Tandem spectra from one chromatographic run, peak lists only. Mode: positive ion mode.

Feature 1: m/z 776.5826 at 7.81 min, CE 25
major at m/z 146.9825	184.0743	593.4568	717.4502.
moderate at m/z 86.0974	285.2432	571.4749.

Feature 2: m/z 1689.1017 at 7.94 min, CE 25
major at m/z 184.0742.
moderate at m/z 830.5751.
minor at m/z 86.0974.

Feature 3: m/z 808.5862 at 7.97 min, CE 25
major at m/z 184.0742	623.5063.
moderate at m/z 185.0776.
minor at m/z 86.0974	95.0865	313.2748.

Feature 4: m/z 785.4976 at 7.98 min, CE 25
major at m/z 164.0090	184.0742	644.4759.
moderate at m/z 120.9669	185.0777	186.0786	187.0815	600.5093	622.4936	643.4731	742.4536	785.4899.
minor at m/z 662.4826.

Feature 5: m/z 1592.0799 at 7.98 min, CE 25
major at m/z 184.0741.
moderate at m/z 830.5729.
minor at m/z 86.0974.

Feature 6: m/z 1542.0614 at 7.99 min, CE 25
major at m/z 184.0742.
moderate at m/z 780.5568.

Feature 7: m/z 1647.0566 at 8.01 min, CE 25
major at m/z 621.4906.
moderate at m/z 184.0741.

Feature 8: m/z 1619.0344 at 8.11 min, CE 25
major at m/z 184.0741	313.2748	599.5063.
minor at m/z 203.1808.

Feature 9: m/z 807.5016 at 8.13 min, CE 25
major at m/z 184.0741.
moderate at m/z 86.0974	185.0774.

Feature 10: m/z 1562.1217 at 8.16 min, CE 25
major at m/z 184.0741.
moderate at m/z 756.5570	806.5725.
minor at m/z 86.0974.

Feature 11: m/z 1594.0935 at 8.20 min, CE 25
major at m/z 184.0741.
moderate at m/z 86.0974	806.5729.

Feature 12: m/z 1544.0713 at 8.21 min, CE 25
major at m/z 184.0741.
moderate at m/z 756.5569.
minor at m/z 757.5610.

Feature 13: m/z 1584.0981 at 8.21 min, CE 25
major at m/z 86.0973	146.9824	184.0742	595.4720	645.4882	719.4652	769.4813	778.5391	828.5549.
moderate at m/z 198.0896	502.3325	573.4897	619.4713	620.4705	623.5058	802.5375	803.5372	1584.0956.

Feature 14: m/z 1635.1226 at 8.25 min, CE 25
major at m/z 645.4879	769.4808	828.5545.
moderate at m/z 86.0974	146.9824	184.0741	198.0898	623.5067	646.4913	770.4836	829.5577.

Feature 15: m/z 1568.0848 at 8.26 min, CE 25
major at m/z 184.0742.
moderate at m/z 86.0974	146.9823	645.4881	646.4912	780.5568	828.5560	829.5580.

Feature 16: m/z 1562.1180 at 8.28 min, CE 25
major at m/z 184.0740.
moderate at m/z 185.0773	780.5563	781.5602.
minor at m/z 86.0974.

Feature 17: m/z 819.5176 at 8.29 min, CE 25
major at m/z 184.0742.
moderate at m/z 86.0974	185.0776.

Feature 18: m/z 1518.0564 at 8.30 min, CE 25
major at m/z 184.0741.
moderate at m/z 778.5389	779.5421	780.5560.
minor at m/z 86.0973	146.9824	595.4723	596.4766	756.5566.

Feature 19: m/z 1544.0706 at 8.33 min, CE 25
major at m/z 184.0741.
moderate at m/z 780.5542	781.5605	806.5919.
minor at m/z 86.0974.

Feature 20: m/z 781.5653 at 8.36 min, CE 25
major at m/z 184.0742.
moderate at m/z 185.0776	781.5615.
minor at m/z 86.0974.

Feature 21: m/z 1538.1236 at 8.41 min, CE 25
major at m/z 184.0740.
moderate at m/z 756.5569	782.5723.
minor at m/z 86.0973.

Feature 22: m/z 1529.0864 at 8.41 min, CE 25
major at m/z 184.0741.
moderate at m/z 782.5734.

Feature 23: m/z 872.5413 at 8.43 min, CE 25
major at m/z 146.9824	621.4883	745.4813	804.5543.
moderate at m/z 86.0973	184.0744	502.3306	599.5068.
minor at m/z 465.2406.

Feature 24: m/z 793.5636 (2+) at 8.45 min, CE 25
major at m/z 184.0741.
moderate at m/z 86.0974	146.9822	170.0582	185.0775	194.0588	502.3303	599.5059	621.4881	624.5099	745.4786	782.5778	793.5555	804.5521.
minor at m/z 337.2751	576.5060	610.4825	734.4642.

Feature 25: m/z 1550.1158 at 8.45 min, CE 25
major at m/z 184.0741.
moderate at m/z 768.5573	782.5721.
minor at m/z 86.0973.

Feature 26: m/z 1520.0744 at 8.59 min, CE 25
major at m/z 184.0742.
moderate at m/z 756.5576.

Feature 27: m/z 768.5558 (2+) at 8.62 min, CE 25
major at m/z 184.0741.
moderate at m/z 599.5051	768.5529.
minor at m/z 86.0973	146.9823	585.4788	709.4730.

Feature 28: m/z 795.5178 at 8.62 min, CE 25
major at m/z 184.0741.
moderate at m/z 86.0973	185.0775.

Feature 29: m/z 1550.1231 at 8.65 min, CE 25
major at m/z 184.0740.
moderate at m/z 744.5566	806.5723.

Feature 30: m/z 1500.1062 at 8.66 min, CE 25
major at m/z 184.0741.
moderate at m/z 744.5569	756.5566	1500.1027.

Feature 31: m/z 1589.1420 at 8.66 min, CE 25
major at m/z 184.0740.
moderate at m/z 782.5721	806.5726.
minor at m/z 86.0973.

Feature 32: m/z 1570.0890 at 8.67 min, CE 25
major at m/z 184.0741.
moderate at m/z 806.5727.

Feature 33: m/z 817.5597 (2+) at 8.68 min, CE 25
major at m/z 184.0741.
moderate at m/z 86.0973	146.9828	301.5362	478.3347	550.3309	645.4874	769.4774	806.5727	828.5498.
minor at m/z 623.5057	634.4928	817.5610.

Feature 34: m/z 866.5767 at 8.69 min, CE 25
major at m/z 184.0742	589.5217.
moderate at m/z 95.0867	185.0782	807.5695.
minor at m/z 81.0708	538.3083.

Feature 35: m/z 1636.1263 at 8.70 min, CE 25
major at m/z 86.0973	146.9824	645.4880	646.4913	769.4810	770.4844	828.5546	829.5577.
moderate at m/z 184.0741	198.0898	623.5064	624.5101	647.4947	771.4888	830.5620	1232.3417.

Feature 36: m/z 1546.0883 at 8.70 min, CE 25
major at m/z 184.0741.
moderate at m/z 806.5729.
minor at m/z 807.5754.

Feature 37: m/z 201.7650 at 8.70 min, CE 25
major at m/z 87.6454	91.2943	113.8596	125.5479	187.8127.

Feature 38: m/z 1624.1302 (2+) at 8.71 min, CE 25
major at m/z 184.0741	828.5537.
moderate at m/z 86.0974	198.0898	478.3313	550.3314	623.5060	645.4881	646.4910	769.4807	770.4843	806.5729	807.5760	829.5578	1220.3492	1220.8418.
minor at m/z 146.9825	820.5880.

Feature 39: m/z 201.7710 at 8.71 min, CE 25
major at m/z 81.0710	167.0698.

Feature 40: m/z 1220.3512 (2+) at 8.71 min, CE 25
major at m/z 184.0740	645.4888	828.5540.
moderate at m/z 86.0974	146.9822	550.3317	769.4811	806.5731	1220.3427.
minor at m/z 301.5227	301.5667	478.3297	623.5029	1612.1266.

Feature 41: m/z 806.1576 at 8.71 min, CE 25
major at m/z 184.0739.
moderate at m/z 232.9254	344.9596	458.0562	589.5414.

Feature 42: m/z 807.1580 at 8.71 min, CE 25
major at m/z 184.0741.
moderate at m/z 86.0973.

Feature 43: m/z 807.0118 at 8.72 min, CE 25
major at m/z 184.0740.
moderate at m/z 86.0973.

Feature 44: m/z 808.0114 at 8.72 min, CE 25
major at m/z 184.0741.
moderate at m/z 86.0974	185.0775.

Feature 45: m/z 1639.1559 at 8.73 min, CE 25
major at m/z 184.0739.
moderate at m/z 86.0973	806.5725	832.5879.

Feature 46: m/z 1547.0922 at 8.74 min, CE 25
major at m/z 184.0741.
moderate at m/z 806.5726	807.5757.

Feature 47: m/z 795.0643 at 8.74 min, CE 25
major at m/z 184.0741.
minor at m/z 86.0974.

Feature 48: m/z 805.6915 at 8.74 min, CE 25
major at m/z 184.0743	185.0787.
moderate at m/z 90.0641	293.8353.

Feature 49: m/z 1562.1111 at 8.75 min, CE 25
major at m/z 184.0741.
moderate at m/z 756.5569	806.5719.

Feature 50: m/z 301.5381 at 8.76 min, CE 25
major at m/z 76.9522	123.0418	197.0206.

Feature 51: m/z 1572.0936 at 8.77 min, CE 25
major at m/z 184.0741.
moderate at m/z 185.0774	806.5731	807.5753	832.5882.

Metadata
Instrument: Thermo Q Exactive Plus Orbitrap
Sample: method: positive mode, reversed phase C18; run type: pooled QC; material: Liver; chromatography: Reversed phase; ACQUITY UPLC CSH C18 (100 x 2.1mm,1.7um)
Project: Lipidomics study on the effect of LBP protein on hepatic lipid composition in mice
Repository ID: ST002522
